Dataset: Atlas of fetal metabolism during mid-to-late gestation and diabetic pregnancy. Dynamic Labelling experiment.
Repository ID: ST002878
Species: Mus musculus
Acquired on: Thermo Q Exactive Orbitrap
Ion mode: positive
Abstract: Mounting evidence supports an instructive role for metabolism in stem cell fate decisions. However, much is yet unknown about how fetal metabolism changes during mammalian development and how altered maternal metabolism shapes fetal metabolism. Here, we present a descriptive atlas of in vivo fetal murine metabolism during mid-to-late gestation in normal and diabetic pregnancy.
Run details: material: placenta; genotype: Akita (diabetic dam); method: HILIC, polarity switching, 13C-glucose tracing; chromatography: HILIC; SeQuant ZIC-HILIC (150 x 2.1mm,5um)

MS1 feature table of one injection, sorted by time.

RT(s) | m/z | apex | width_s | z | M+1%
933 | 172.1691 | 3.4e3 | 53 | - | -
933 | 98.9844 | 3.3e3 | 110 | - | -
933 | 101.0792 | 3.2e3 | 23 | - | -
936 | 212.1272 | 4.0e3 | 97 | - | -
936 | 96.0640 | 3.1e3 | 77 | - | -
936 | 786.7794 | 3.0e3 | 27 | - | -
936 | 213.1477 | 2.9e3 | 23 | - | -
936 | 198.9999 | 2.8e3 | 33 | - | -
936 | 249.1842 | 2.6e3 | 60 | - | -
940 | 212.1111 | 5.2e3 | 47 | - | -
940 | 421.1716 | 5.1e3 | 448 | - | -
940 | 228.2314 | 4.6e3 | 529 | - | -
940 | 252.1433 | 3.1e3 | 57 | - | -
940 | 663.9650 | 2.6e3 | 77 | - | -
940 | 85.0651 | 2.5e3 | 67 | - | -
940 | 136.0866 | 2.4e3 | 64 | - | -
940 | 200.1276 | 2.4e3 | 70 | - | -
943 | 251.1997 | 2.9e3 | 23 | - | -
943 | 85.0764 | 2.8e3 | 27 | - | -
943 | 224.1272 | 2.6e3 | 37 | - | -
946 | 399.1427 | 3.1e3 | 147 | - | -
946 | 382.8444 | 2.3e3 | 30 | - | -
946 | 250.9994 | 2.3e3 | 40 | - | -
950 | 112.1082 | 7.0e3 | 326 | - | -
950 | 303.2126 | 3.5e3 | 37 | - | -
950 | 377.9327 | 2.7e3 | 47 | - | -
953 | 236.0806 | 3.1e3 | 67 | - | -
953 | 602.7793 | 2.7e3 | 44 | - | -
957 | 354.2088 | 3.2e3 | 24 | - | -
957 | 244.9445 | 2.7e3 | 54 | - | -
960 | 177.1018 | 2.2e4 | 70 | - | -
960 | 137.0593 | 2.8e3 | 34 | - | -
967 | 103.0867 | 3.4e3 | 176 | - | -
967 | 160.9665 | 2.7e3 | 50 | - | -
970 | 314.1780 | 3.6e3 | 186 | - | -
970 | 212.0745 | 3.5e3 | 50 | - | -
970 | 255.2308 | 2.8e3 | 74 | - | -
974 | 209.0682 | 1.6e4 | 450 | - | -
974 | 174.1120 | 3.0e3 | 47 | - | -
980 | 438.8396 | 1.9e4 | 552 | - | -
